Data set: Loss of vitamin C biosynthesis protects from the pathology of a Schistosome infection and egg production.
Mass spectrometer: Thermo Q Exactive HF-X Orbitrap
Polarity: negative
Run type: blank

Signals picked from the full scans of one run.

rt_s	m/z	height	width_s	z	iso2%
67	297.280	1.3e6	7	-	-
67	329.249	1.1e6	6	-	-
67	357.014	1.0e6	6	-	-
67	309.175	9.9e5	5	-	-
67	461.116	9.6e5	9	-	-
67	280.953	9.1e5	9	-	-
67	445.199	9.0e5	6	-	-
67	341.179	8.3e5	6	-	-
67	375.042	8.2e5	7	-	-
67	445.085	8.0e5	6	-	-
67	77.888	7.4e5	10	-	-
67	77.854	6.0e5	9	-	-
67	77.831	4.4e5	12	-	-
68	70.818	1.3e6	7	-	-
68	385.178	1.1e6	11	-	-
68	300.026	1.0e6	11	-	-
68	295.137	8.6e5	8	-	-
68	445.187	8.5e5	8	-	-
68	363.221	8.3e5	10	-	-
68	353.216	8.3e5	8	-	-
68	300.492	8.3e5	14	-	-
68	154.063	7.9e5	7	-	-
68	79.957	7.0e5	5	-	-
68	309.280	6.8e5	10	-	-
68	259.112	6.2e5	8	-	-
68	71.068	5.9e5	8	-	-
69	109.942	1.2e6	7	-	-
69	311.975	1.1e6	11	-	-
69	314.078	9.9e5	10	-	-
69	277.184	9.3e5	8	-	-
69	368.198	9.1e5	9	-	-
69	283.239	8.8e5	9	-	-
69	167.144	8.5e5	12	-	-
69	353.200	8.3e5	8	-	-
69	305.249	8.2e5	9	-	-
69	162.893	6.9e5	10	-	-
69	291.160	6.5e5	10	-	-
69	160.893	6.1e5	6	-	-
69	323.190	5.6e5	8	-	-
69	329.234	5.4e5	15	-	-
69	77.876	4.8e5	11	-	-
70	403.195	1.3e6	6	-	-
70	283.235	1.2e6	10	-	-
70	225.417	9.5e5	9	-	-
70	271.192	8.3e5	14	-	-
70	355.168	8.0e5	9	-	-
70	385.118	7.6e5	6	-	-
70	286.273	6.5e5	11	-	-
70	301.217	6.4e5	11	-	-
70	267.160	5.7e5	6	-	-
70	358.993	5.7e5	9	-	-
70	318.660	5.6e5	10	-	-
70	337.206	4.9e5	9	-	-
70	341.270	4.8e5	12	-	-
70	77.820	4.2e5	8	-	-
71	192.116	1.4e6	8	-	-
71	269.140	1.4e6	12	-	-
71	249.150	1.2e6	11	-	-
71	276.111	1.2e6	9	-	-
71	237.080	1.2e6	10	-	-
71	433.332	1.0e6	10	-	-
71	301.023	9.3e5	11	-	-
71	339.183	9.1e5	8	-	-
71	167.020	7.1e5	14	-	-
71	339.314	7.0e5	6	-	-
71	257.176	6.7e5	6	-	-
72	421.281	9.4e5	6	-	-
72	226.062	8.4e5	8	-	-
72	449.312	5.3e5	8	-	-
72	301.006	4.5e5	14	-	-
73	187.134	1.2e6	9	-	-
73	223.065	8.6e5	7	-	-
73	236.079	6.8e5	5	-	-
73	269.176	5.9e5	7	-	-
73	227.059	5.8e5	7	-	-
73	365.268	5.5e5	6	-	-
73	75.009	5.4e5	66	-	-
73	96.009	3.7e5	32	-	-
74	207.070	1.2e6	5	-	-
74	257.140	9.2e5	10	-	-
74	239.093	8.9e5	8	-	-
76	315.254	1.3e6	12	-	-
76	172.958	1.3e6	10	-	-
76	285.207	1.3e6	14	-	-
76	379.216	1.3e6	5	-	-
76	95.980	1.2e6	16	-	-
76	313.239	1.2e6	12	-	-
76	297.135	1.2e6	8	-	-
76	121.031	1.1e6	10	-	-
76	96.977	1.1e6	9	-	-
76	114.936	1.1e6	5	-	-
76	139.007	9.3e5	9	-	-
76	243.160	9.1e5	14	-	-
76	257.212	8.9e5	12	-	-
76	245.140	8.9e5	5	-	-
76	197.118	8.7e5	7	-	-
76	105.960	8.6e5	8	-	-
76	243.197	8.6e5	8	-	-
76	151.076	8.2e5	8	-	-
76	331.167	7.8e5	10	-	-
